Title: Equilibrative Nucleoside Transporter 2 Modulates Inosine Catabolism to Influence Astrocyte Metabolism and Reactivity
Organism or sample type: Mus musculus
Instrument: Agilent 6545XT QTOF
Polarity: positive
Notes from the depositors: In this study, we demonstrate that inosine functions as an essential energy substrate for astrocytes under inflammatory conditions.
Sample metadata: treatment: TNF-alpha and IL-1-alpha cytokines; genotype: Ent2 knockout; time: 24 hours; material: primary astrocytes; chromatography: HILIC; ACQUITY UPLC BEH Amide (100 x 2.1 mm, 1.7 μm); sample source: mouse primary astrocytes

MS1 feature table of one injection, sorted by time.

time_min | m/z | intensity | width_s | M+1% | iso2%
11.60 | 382.877 | 3.3e2 | 13 | - | -
11.61 | 205.035 | 3.2e2 | 3 | - | -
11.62 | 132.076 | 3.0e2 | 5 | - | -
11.65 | 216.226 | 4.2e2 | 36 | - | -
11.65 | 139.095 | 3.9e2 | 7 | - | -
11.65 | 436.112 | 4.8e2 | 102 | - | -
11.65 | 619.181 | 4.3e2 | 91 | - | -
11.65 | 94.065 | 3.3e2 | 5 | - | -
11.67 | 111.044 | 3.1e2 | 2 | - | -
11.67 | 183.102 | 3.0e2 | 13 | - | -
11.67 | 157.169 | 2.7e2 | 6 | - | -
11.68 | 98.975 | 3.2e2 | 5 | - | -
11.68 | 155.107 | 2.9e2 | 4 | - | -
11.70 | 680.479 | 3.5e2 | 14 | - | -
11.71 | 79.054 | 5.1e2 | 204 | - | -
11.72 | 663.452 | 3.5e2 | 15 | - | -
11.72 | 123.117 | 3.4e2 | 10 | - | -
11.75 | 304.899 | 8.6e2 | 158 | - | -
11.75 | 83.050 | 3.4e2 | 8 | - | -
11.75 | 125.096 | 2.8e2 | 5 | - | -
11.76 | 382.876 | 2.8e2 | 7 | - | -
11.76 | 198.197 | 2.7e2 | 7 | - | -
11.76 | 684.199 | 2.5e2 | 4 | - | -
11.79 | 139.095 | 3.6e2 | 3 | - | -
11.80 | 250.987 | 6.6e2 | 86 | - | -
11.81 | 111.044 | 3.8e2 | 9 | - | -
11.83 | 100.076 | 4.3e2 | 68 | - | -
11.83 | 85.065 | 3.7e2 | 9 | - | -
11.83 | 684.200 | 2.6e2 | 2 | - | -
11.84 | 94.065 | 3.3e2 | 5 | - | -
11.84 | 195.122 | 3.3e2 | 5 | - | -
11.85 | 157.169 | 3.4e2 | 3 | - | -
11.85 | 108.044 | 4.8e2 | 61 | - | -
11.88 | 155.107 | 2.7e2 | 8 | - | -
11.90 | 759.220 | 5.0e2 | 24 | - | -
11.90 | 128.070 | 3.4e2 | 9 | - | -
11.90 | 153.138 | 4.0e2 | 17 | - | -
11.90 | 237.194 | 3.4e2 | 20 | - | -
11.91 | 55.054 | 4.6e2 | 36 | - | -
11.94 | 758.219 | 7.7e2 | 21 | - | -
11.95 | 112.076 | 3.1e2 | 7 | - | -
11.95 | 288.288 | 3.1e2 | 3 | - | -
11.95 | 320.873 | 4.2e2 | 91 | - | -
11.95 | 123.117 | 3.1e2 | 11 | - | -
11.96 | 760.218 | 3.8e2 | 17 | - | -
11.96 | 74.096 | 3.6e2 | 21 | - | -
11.96 | 135.080 | 2.6e2 | 3 | - | -
11.97 | 359.122 | 3.2e2 | 4 | - | -
11.97 | 195.123 | 2.9e2 | 3 | - | -
11.98 | 96.081 | 4.1e2 | 29 | - | -
11.98 | 124.085 | 3.5e2 | 7 | - | -
11.98 | 83.085 | 3.3e2 | 9 | - | -
11.98 | 149.096 | 2.6e2 | 2 | - | -
11.98 | 170.118 | 2.5e2 | 3 | - | -
11.99 | 109.064 | 4.5e2 | 8 | - | -
11.99 | 94.065 | 3.1e2 | 4 | - | -
12.00 | 245.197 | 3.9e2 | 30 | - | -
12.00 | 241.002 | 3.1e2 | 5 | - | -
12.00 | 250.891 | 2.9e2 | 5 | - | -
12.03 | 124.085 | 3.8e2 | 14 | - | -
12.05 | 112.076 | 4.1e2 | 3 | - | -
12.06 | 138.127 | 2.5e2 | 4 | - | -
12.07 | 143.117 | 4.3e2 | 14 | - | -
12.08 | 132.077 | 4.5e2 | 8 | - | -
12.09 | 108.080 | 3.3e2 | 3 | - | -
12.10 | 109.065 | 4.8e2 | 3 | - | -
12.10 | 94.065 | 3.5e2 | 2 | - | -
12.10 | 155.107 | 3.5e2 | 6 | - | -
12.10 | 110.059 | 2.9e2 | 5 | - | -
12.10 | 179.106 | 2.8e2 | 6 | - | -
12.10 | 244.932 | 3.3e2 | 9 | - | -
12.10 | 250.891 | 3.2e2 | 5 | - | -
12.10 | 211.133 | 3.1e2 | 3 | - | -
12.12 | 127.075 | 4.3e2 | 11 | - | -
12.13 | 123.055 | 3.2e2 | 4 | - | -
12.14 | 141.091 | 2.9e2 | 5 | - | -
12.20 | 108.044 | 4.9e2 | 88 | - | -
12.20 | 85.065 | 4.2e2 | 20 | - | -
12.23 | 98.975 | 3.2e2 | 12 | - | -
12.23 | 169.133 | 2.7e2 | 5 | - | -
12.24 | 170.118 | 3.0e2 | 9 | - | -
12.25 | 82.065 | 4.0e2 | 8 | - | -
12.25 | 244.931 | 3.0e2 | 5 | - | -
12.25 | 157.169 | 2.9e2 | 2 | - | -
12.27 | 123.055 | 3.4e2 | 4 | - | -
12.28 | 97.065 | 1.2e3 | 164 | - | -
12.30 | 153.091 | 5.6e2 | 143 | - | -
12.30 | 141.091 | 3.5e2 | 27 | - | -
12.30 | 128.070 | 3.4e2 | 12 | - | -
12.31 | 139.051 | 7.6e2 | 136 | - | -
12.33 | 195.122 | 3.7e2 | 6 | - | -
12.33 | 228.195 | 2.4e2 | 4 | - | -
12.35 | 111.044 | 3.2e2 | 18 | - | -
12.35 | 114.092 | 4.4e2 | 10 | - | -
12.35 | 55.054 | 3.4e2 | 13 | - | -
12.36 | 137.097 | 5.1e2 | 18 | - | -
12.38 | 99.044 | 6.3e2 | 51 | - | -
12.38 | 143.118 | 4.6e2 | 21 | - | -
12.38 | 438.099 | 2.9e2 | 2 | - | -
12.39 | 100.076 | 3.7e2 | 4 | - | -
12.41 | 96.080 | 3.6e2 | 7 | - | -
12.41 | 123.055 | 2.9e2 | 6 | - | -
12.43 | 111.044 | 4.0e2 | 17 | - | -
12.43 | 180.102 | 3.8e2 | 10 | - | -
12.43 | 245.197 | 3.7e2 | 10 | - | -
12.44 | 111.080 | 5.6e2 | 6 | - | -
12.44 | 202.105 | 5.6e2 | 39 | - | -
12.44 | 110.060 | 3.3e2 | 6 | - | -
12.44 | 111.055 | 3.3e2 | 4 | - | -
12.44 | 159.168 | 2.5e2 | 5 | - | -
12.45 | 421.328 | 9.1e2 | 152 | - | -
12.45 | 255.195 | 2.9e2 | 6 | - | -
12.45 | 253.141 | 2.9e2 | 9 | - | -
12.45 | 132.076 | 5.2e2 | 60 | - | -
12.45 | 152.107 | 4.0e2 | 18 | - | -
12.45 | 228.195 | 2.5e2 | 2 | - | -
12.46 | 179.107 | 2.7e2 | 5 | - | -
12.46 | 85.085 | 2.6e2 | 6 | - | -
12.47 | 115.076 | 5.3e2 | 88 | - | -
12.47 | 437.302 | 2.8e2 | 7 | - | -
12.48 | 125.096 | 4.0e2 | 5 | - | -
12.48 | 155.107 | 3.9e2 | 41 | - | -
12.48 | 195.123 | 3.4e2 | 12 | - | -
12.50 | 142.122 | 7.3e2 | 32 | - | -
12.50 | 101.060 | 5.4e2 | 54 | - | -
12.50 | 118.122 | 3.5e2 | 8 | - | -
12.50 | 170.118 | 2.7e2 | 7 | - | -
12.50 | 83.050 | 3.8e2 | 13 | - | -
12.50 | 463.317 | 3.5e2 | 13 | - | -
12.51 | 413.265 | 5.2e2 | 162 | - | -
12.52 | 123.117 | 4.5e2 | 60 | - | -
12.52 | 94.065 | 3.2e2 | 6 | - | -
12.53 | 138.127 | 4.2e2 | 24 | - | -
12.53 | 125.060 | 3.0e2 | 3 | - | -
12.53 | 438.099 | 2.3e2 | 4 | - | -
12.54 | 98.975 | 3.0e2 | 17 | - | -
12.55 | 167.107 | 1.1e3 | 124 | - | -
12.55 | 255.196 | 2.9e2 | 3 | - | -
12.55 | 83.085 | 2.6e2 | 6 | - | -
12.55 | 91.054 | 5.3e2 | 30 | - | -
12.55 | 102.128 | 4.8e2 | 73 | - | -
12.55 | 123.055 | 3.0e2 | 4 | - | -
12.56 | 107.086 | 4.6e2 | 136 | - | -
12.56 | 165.091 | 3.2e2 | 8 | - | -
12.57 | 109.101 | 6.6e2 | 139 | - | -
12.57 | 239.127 | 3.8e2 | 12 | - | -
12.57 | 250.891 | 3.7e2 | 13 | - | -
12.58 | 110.060 | 2.8e2 | 5 | - | -
12.59 | 169.086 | 5.9e2 | 141 | - | -
12.60 | 185.118 | 2.5e2 | 3 | - | -
12.60 | 465.332 | 2.5e2 | 4 | - | -
12.60 | 183.102 | 5.0e2 | 106 | - | -
12.60 | 149.096 | 3.0e2 | 3 | - | -
12.61 | 250.178 | 3.0e2 | 4 | - | -
12.61 | 157.169 | 2.9e2 | 6 | - | -
12.61 | 82.065 | 2.8e2 | 6 | - | -
12.62 | 123.055 | 3.1e2 | 3 | - | -
12.62 | 196.966 | 3.0e2 | 11 | - | -
12.62 | 179.106 | 2.9e2 | 5 | - | -
12.63 | 136.062 | 6.2e2 | 81 | - | -
12.63 | 135.081 | 3.4e2 | 8 | - | -
12.63 | 228.195 | 2.8e2 | 4 | - | -
12.64 | 123.081 | 1.3e3 | 159 | - | -
12.64 | 156.139 | 1.1e3 | 77 | - | -
12.65 | 391.284 | 4.9e2 | 137 | - | -
12.65 | 153.138 | 4.6e2 | 140 | - | -
12.65 | 55.054 | 4.0e2 | 22 | - | -
12.66 | 213.992 | 3.9e2 | 32 | - | -
12.66 | 245.197 | 3.4e2 | 7 | - | -
12.67 | 100.077 | 3.8e2 | 8 | - | -
12.67 | 114.092 | 3.2e2 | 15 | - | -
12.69 | 85.065 | 4.0e2 | 90 | - | -
12.69 | 96.081 | 3.5e2 | 3 | - | -
12.70 | 251.126 | 3.1e2 | 4 | - | -
12.70 | 80.050 | 2.6e2 | 4 | - | -
12.70 | 437.302 | 2.5e2 | 6 | - | -
12.70 | 85.084 | 2.7e2 | 3 | - | -
12.71 | 180.102 | 3.3e2 | 10 | - | -
12.73 | 227.126 | 2.8e2 | 3 | - | -
12.75 | 113.060 | 6.1e2 | 106 | - | -
12.75 | 125.096 | 2.8e2 | 4 | - | -
12.75 | 463.317 | 3.0e2 | 4 | - | -
12.76 | 124.076 | 6.6e2 | 18 | - | -
12.76 | 111.044 | 4.0e2 | 10 | - | -
12.77 | 100.082 | 3.4e2 | 9 | - | -
12.78 | 141.091 | 3.2e2 | 5 | - | -
12.78 | 234.917 | 2.5e2 | 5 | - | -
12.79 | 121.101 | 6.9e2 | 106 | - | -
12.79 | 166.086 | 2.5e2 | 5 | - | -
12.79 | 245.196 | 2.5e2 | 3 | - | -
12.81 | 128.071 | 3.5e2 | 11 | - | -
12.81 | 157.086 | 2.7e2 | 4 | - | -
12.82 | 436.112 | 3.0e2 | 10 | - | -
12.83 | 465.333 | 2.4e2 | 2 | - | -
12.84 | 119.086 | 5.2e2 | 103 | - | -
12.84 | 159.168 | 3.0e2 | 8 | - | -
12.84 | 154.123 | 2.5e2 | 5 | - | -
12.84 | 114.092 | 3.2e2 | 14 | - | -
12.84 | 429.238 | 3.0e2 | 3 | - | -
12.85 | 125.071 | 5.9e2 | 97 | - | -
12.85 | 169.133 | 3.9e2 | 30 | - | -
12.85 | 463.317 | 3.5e2 | 42 | - | -
12.86 | 211.133 | 3.7e2 | 42 | - | -
12.86 | 83.085 | 3.6e2 | 2 | - | -
12.87 | 181.124 | 4.9e2 | 10 | - | -
12.87 | 239.127 | 3.1e2 | 17 | - | -
12.87 | 137.106 | 2.5e2 | 4 | - | -
12.88 | 266.864 | 2.9e2 | 4 | - | -
12.89 | 143.118 | 3.9e2 | 15 | - | -
12.89 | 135.081 | 3.3e2 | 19 | - | -
12.89 | 251.982 | 7.5e2 | 98 | - | -
12.89 | 222.113 | 3.9e2 | 26 | - | -
12.89 | 165.091 | 3.2e2 | 5 | - | -
12.90 | 241.002 | 8.1e2 | 85 | - | -
12.93 | 185.117 | 3.3e2 | 12 | - | -
12.94 | 265.003 | 4.4e2 | 96 | - | -
12.94 | 393.286 | 4.3e2 | 116 | - | -
12.95 | 83.050 | 3.5e2 | 5 | - | -
12.95 | 111.044 | 3.5e2 | 9 | - | -
12.96 | 196.169 | 1.1e3 | 100 | - | -
12.96 | 155.070 | 5.9e2 | 196 | - | -
12.96 | 125.096 | 3.9e2 | 7 | - | -
12.99 | 193.121 | 4.0e2 | 5 | - | -
12.99 | 213.992 | 3.4e2 | 5 | - | -
12.99 | 108.080 | 3.4e2 | 9 | - | -
12.99 | 255.196 | 2.6e2 | 2 | - | -
13.00 | 239.211 | 3.0e2 | 6 | - | -
13.00 | 429.239 | 2.8e2 | 5 | - | -
13.01 | 195.138 | 6.0e2 | 118 | - | -
13.01 | 55.054 | 3.7e2 | 22 | - | -
13.02 | 195.123 | 3.5e2 | 4 | - | -
13.02 | 100.082 | 3.3e2 | 9 | - | -
13.04 | 96.081 | 3.9e2 | 18 | - | -
13.04 | 141.091 | 3.6e2 | 13 | - | -
13.04 | 253.141 | 2.8e2 | 6 | - | -
13.04 | 149.096 | 3.6e2 | 7 | - | -
13.04 | 118.122 | 3.1e2 | 4 | - | -
13.04 | 83.085 | 2.5e2 | 4 | - | -
13.07 | 81.070 | 9.3e2 | 137 | - | -
13.07 | 245.197 | 3.4e2 | 21 | - | -
13.08 | 94.065 | 3.4e2 | 4 | - | -
13.08 | 437.302 | 2.6e2 | 4 | - | -
13.09 | 169.133 | 4.1e2 | 11 | - | -
13.09 | 110.060 | 3.3e2 | 6 | - | -
13.09 | 138.066 | 1.3e3 | 111 | - | -
13.10 | 127.075 | 5.2e2 | 87 | - | -
13.10 | 290.883 | 3.1e2 | 6 | - | -
13.12 | 131.163 | 3.1e2 | 6 | - | -
13.13 | 84.045 | 3.5e2 | 8 | - | -
13.13 | 89.059 | 3.2e2 | 3 | - | -
13.14 | 214.180 | 4.5e2 | 80 | - | -
13.14 | 111.044 | 3.3e2 | 3 | - | -
13.14 | 95.086 | 8.1e2 | 177 | - | -
13.15 | 95.060 | 4.9e2 | 8 | - | -
13.18 | 195.123 | 4.6e2 | 7 | - | -
13.18 | 110.060 | 3.2e2 | 7 | - | -
13.19 | 123.117 | 4.6e2 | 9 | - | -
13.19 | 123.055 | 3.4e2 | 18 | - | -
13.19 | 108.080 | 2.8e2 | 5 | - | -
13.20 | 124.076 | 7.9e2 | 21 | - | -
13.20 | 117.110 | 7.0e2 | 68 | - | -
13.20 | 112.076 | 5.6e2 | 59 | - | -
13.22 | 100.082 | 3.8e2 | 25 | - | -
13.22 | 255.196 | 2.6e2 | 6 | - | -
13.23 | 169.133 | 3.7e2 | 20 | - | -
13.24 | 83.050 | 3.4e2 | 3 | - | -
13.24 | 181.125 | 4.2e2 | 11 | - | -
13.25 | 96.080 | 3.9e2 | 17 | - | -
13.25 | 211.133 | 3.4e2 | 24 | - | -
13.26 | 239.127 | 3.2e2 | 16 | - | -
13.27 | 239.212 | 2.8e2 | 6 | - | -
13.27 | 193.122 | 2.7e2 | 3 | - | -
13.29 | 181.132 | 3.5e2 | 3 | - | -
13.31 | 103.086 | 8.2e2 | 129 | - | -
13.32 | 155.108 | 3.3e2 | 13 | - | -
13.32 | 245.197 | 3.2e2 | 6 | - | -
13.32 | 114.092 | 3.2e2 | 11 | - | -
13.33 | 109.064 | 5.6e2 | 6 | - | -
13.33 | 111.044 | 3.7e2 | 4 | - | -
13.33 | 102.091 | 2.8e2 | 4 | - | -
13.34 | 128.071 | 3.3e2 | 5 | - | -
13.34 | 306.857 | 2.8e2 | 6 | - | -
13.34 | 180.102 | 3.6e2 | 33 | - | -
13.34 | 185.118 | 2.5e2 | 4 | - | -
13.35 | 170.118 | 4.2e2 | 43 | - | -
13.35 | 108.081 | 3.0e2 | 3 | - | -
13.38 | 181.125 | 3.9e2 | 20 | - | -
13.38 | 98.060 | 2.7e2 | 4 | - | -
13.39 | 250.986 | 3.4e2 | 12 | - | -
13.40 | 118.122 | 3.9e2 | 36 | - | -
13.40 | 174.161 | 3.0e2 | 5 | - | -
13.40 | 123.055 | 2.9e2 | 4 | - | -
13.41 | 139.075 | 6.9e2 | 139 | - | -
13.43 | 111.044 | 3.7e2 | 8 | - | -
13.44 | 94.065 | 3.4e2 | 18 | - | -
13.44 | 109.064 | 4.3e2 | 5 | - | -
13.45 | 102.128 | 4.2e2 | 18 | - | -
13.45 | 132.077 | 3.8e2 | 19 | - | -
13.45 | 180.102 | 3.5e2 | 10 | - | -
13.45 | 304.899 | 2.9e2 | 9 | - | -
13.48 | 195.122 | 5.0e2 | 51 | - | -
13.48 | 245.197 | 3.6e2 | 7 | - | -
13.49 | 95.060 | 3.2e2 | 4 | - | -
13.49 | 184.180 | 2.7e2 | 7 | - | -
13.49 | 124.076 | 8.0e2 | 17 | - | -
13.49 | 253.227 | 3.7e2 | 33 | - | -
13.50 | 141.091 | 3.5e2 | 11 | - | -
13.51 | 123.117 | 3.6e2 | 16 | - | -
13.52 | 138.127 | 3.0e2 | 4 | - | -
13.54 | 94.065 | 4.0e2 | 7 | - | -
13.54 | 128.070 | 3.1e2 | 9 | - | -
13.54 | 55.054 | 3.5e2 | 10 | - | -
13.56 | 169.133 | 3.7e2 | 27 | - | -
13.56 | 82.065 | 3.3e2 | 7 | - | -
13.56 | 113.115 | 2.7e2 | 7 | - | -
13.59 | 170.118 | 4.3e2 | 10 | - | -
13.62 | 96.080 | 3.8e2 | 11 | - | -
13.64 | 75.092 | 2.6e2 | 4 | - | -
13.65 | 222.113 | 3.6e2 | 23 | - | -
13.68 | 136.062 | 3.4e2 | 3 | - | -
13.68 | 180.101 | 3.3e2 | 2 | - | -
13.69 | 463.317 | 3.3e2 | 10 | - | -
13.70 | 115.076 | 3.8e2 | 17 | - | -
13.70 | 239.127 | 2.9e2 | 3 | - | -
13.71 | 112.095 | 4.9e2 | 51 | - | -
13.71 | 181.124 | 3.9e2 | 7 | - | -
13.73 | 123.055 | 2.8e2 | 8 | - | -
13.74 | 152.107 | 3.7e2 | 29 | - | -
13.74 | 146.926 | 2.8e2 | 6 | - | -
13.76 | 77.038 | 5.0e2 | 30 | - | -
13.78 | 138.127 | 2.7e2 | 4 | - | -
13.79 | 124.076 | 5.7e2 | 4 | - | -
13.79 | 123.117 | 3.8e2 | 8 | - | -
13.79 | 183.102 | 3.2e2 | 8 | - | -
13.81 | 95.060 | 3.4e2 | 8 | - | -
13.81 | 245.197 | 3.1e2 | 5 | - | -
13.82 | 162.899 | 3.0e2 | 2 | - | -
13.83 | 102.127 | 4.0e2 | 7 | - | -
13.83 | 184.180 | 2.9e2 | 4 | - | -
13.84 | 217.104 | 2.4e2 | 6 | - | -
13.84 | 143.117 | 6.2e2 | 66 | - | -
13.84 | 109.101 | 4.5e2 | 24 | - | -
13.84 | 485.429 | 3.0e2 | 6 | - | -
13.84 | 204.225 | 2.6e2 | 2 | - | -
13.85 | 110.060 | 2.6e2 | 3 | - | -
13.86 | 176.875 | 3.3e2 | 20 | - | -
13.87 | 222.112 | 3.8e2 | 29 | - | -
13.89 | 124.076 | 6.6e2 | 2 | - | -
13.89 | 113.115 | 3.0e2 | 6 | - | -
13.89 | 96.081 | 3.2e2 | 5 | - | -
13.91 | 463.317 | 3.1e2 | 11 | - | -
13.92 | 112.076 | 3.4e2 | 13 | - | -
13.92 | 181.126 | 2.5e2 | 4 | - | -
13.93 | 152.107 | 3.0e2 | 6 | - | -
13.93 | 274.910 | 2.8e2 | 4 | - | -
13.94 | 449.357 | 2.9e2 | 20 | - | -
13.94 | 55.054 | 2.9e2 | 5 | - | -
13.95 | 162.899 | 3.4e2 | 5 | - | -
13.96 | 124.076 | 6.8e2 | 13 | - | -
13.98 | 109.064 | 3.3e2 | 2 | - | -
13.98 | 118.122 | 3.5e2 | 17 | - | -
13.99 | 425.362 | 3.0e2 | 5 | - | -
14.00 | 155.070 | 3.2e2 | 5 | - | -
14.00 | 101.060 | 3.1e2 | 8 | - | -
14.01 | 110.071 | 5.1e2 | 16 | - | -
14.02 | 74.096 | 1.1e3 | 22 | - | -
14.03 | 393.286 | 3.1e2 | 14 | - | -
14.03 | 115.076 | 2.9e2 | 4 | - | -
14.04 | 447.343 | 2.5e2 | 5 | - | -
14.06 | 96.080 | 3.1e2 | 5 | - | -
14.08 | 97.065 | 7.0e2 | 7 | - | -
14.10 | 170.128 | 3.1e2 | 7 | - | -
14.11 | 483.416 | 2.9e2 | 5 | - | -
14.14 | 155.069 | 2.7e2 | 5 | - | -
14.15 | 73.084 | 4.3e2 | 20 | - | -
14.15 | 174.160 | 3.0e2 | 8 | - | -
14.16 | 195.123 | 3.1e2 | 3 | - | -
14.17 | 94.065 | 4.3e2 | 36 | - | -
14.17 | 217.104 | 2.9e2 | 2 | - | -
14.19 | 97.065 | 5.2e2 | 3 | - | -
14.19 | 241.002 | 3.2e2 | 3 | - | -
14.20 | 112.095 | 4.0e2 | 8 | - | -
14.20 | 274.910 | 3.8e2 | 14 | - | -
14.20 | 117.110 | 3.4e2 | 5 | - | -
14.21 | 174.160 | 2.4e2 | 3 | - | -
14.23 | 184.180 | 4.1e2 | 23 | - | -
14.23 | 194.117 | 4.1e2 | 4 | - | -
14.27 | 97.065 | 5.6e2 | 6 | - | -
14.27 | 391.284 | 3.4e2 | 14 | - | -
14.27 | 82.065 | 3.2e2 | 15 | - | -
14.27 | 222.112 | 2.9e2 | 7 | - | -
14.28 | 485.429 | 4.1e2 | 37 | - | -
14.28 | 77.038 | 3.0e2 | 5 | - | -
14.29 | 123.091 | 4.1e2 | 9 | - | -
14.33 | 139.075 | 3.1e2 | 6 | - | -
14.34 | 73.085 | 4.0e2 | 6 | - | -
14.36 | 120.983 | 3.1e2 | 7 | - | -
14.37 | 112.095 | 3.9e2 | 27 | - | -
14.38 | 195.123 | 3.5e2 | 7 | - | -
14.38 | 174.160 | 3.0e2 | 5 | - | -
